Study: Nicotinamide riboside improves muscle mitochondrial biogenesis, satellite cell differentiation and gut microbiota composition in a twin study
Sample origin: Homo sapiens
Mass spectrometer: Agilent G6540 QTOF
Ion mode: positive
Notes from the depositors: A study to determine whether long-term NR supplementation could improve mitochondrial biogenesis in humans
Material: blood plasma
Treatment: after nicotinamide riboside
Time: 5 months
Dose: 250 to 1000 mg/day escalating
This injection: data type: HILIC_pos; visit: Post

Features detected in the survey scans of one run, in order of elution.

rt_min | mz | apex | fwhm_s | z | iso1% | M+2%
1.13 | 185.092 | 1.2e3 | 3 | - | - | -
1.13 | 245.093 | 6.1e2 | 4 | - | - | -
1.13 | 197.127 | 4.1e2 | 7 | - | - | -
1.14 | 284.184 | 1.1e3 | 4 | - | - | -
1.14 | 336.316 | 1.0e3 | 17 | - | - | -
1.14 | 659.514 | 6.6e2 | 7 | - | - | -
1.14 | 422.347 | 5.6e2 | 10 | - | - | -
1.14 | 214.182 | 4.9e2 | 9 | - | - | -
1.14 | 334.308 | 4.7e2 | 27 | - | - | -
1.14 | 394.314 | 4.1e2 | 8 | - | - | -
1.15 | 364.341 | 1.8e3 | 38 | - | - | -
1.15 | 645.494 | 1.5e3 | 6 | 1 | 51 | -
1.15 | 272.186 | 1.3e3 | 4 | - | - | -
1.15 | 381.311 | 1.1e3 | 5 | - | - | -
1.15 | 109.076 | 5.9e2 | 3 | - | - | -
1.15 | 744.582 | 5.7e2 | 7 | - | - | -
1.15 | 440.382 | 4.9e2 | 21 | - | - | -
1.15 | 364.307 | 4.9e2 | 5 | - | - | -
1.16 | 308.294 | 1.8e3 | 37 | - | - | -
1.16 | 311.314 | 1.5e3 | 16 | - | - | -
1.16 | 284.187 | 1.3e3 | 6 | - | - | -
1.16 | 626.301 | 1.2e3 | 2 | - | - | -
1.16 | 615.487 | 7.5e2 | 16 | - | - | -
1.16 | 364.141 | 7.0e2 | 4 | - | - | -
1.16 | 633.496 | 6.8e2 | 4 | - | - | -
1.16 | 122.055 | 6.7e2 | 4 | - | - | -
1.16 | 634.484 | 6.5e2 | 3 | - | - | -
1.16 | 297.255 | 5.7e2 | 5 | - | - | -
1.16 | 454.373 | 4.6e2 | 5 | - | - | -
1.17 | 151.096 | 2.1e3 | 18 | - | - | -
1.17 | 557.447 | 7.0e2 | 18 | - | - | -
1.17 | 672.519 | 5.8e2 | 9 | - | - | -
1.17 | 665.461 | 5.8e2 | 15 | - | - | -
1.17 | 532.437 | 5.5e2 | 5 | - | - | -
1.17 | 628.495 | 5.2e2 | 7 | - | - | -
1.17 | 530.357 | 5.0e2 | 2 | - | - | -
1.17 | 223.217 | 4.3e2 | 12 | - | - | -
1.17 | 100.076 | 3.9e2 | 4 | - | - | -
1.17 | 358.093 | 3.8e2 | 6 | - | - | -
1.18 | 227.175 | 1.4e3 | 10 | - | - | -
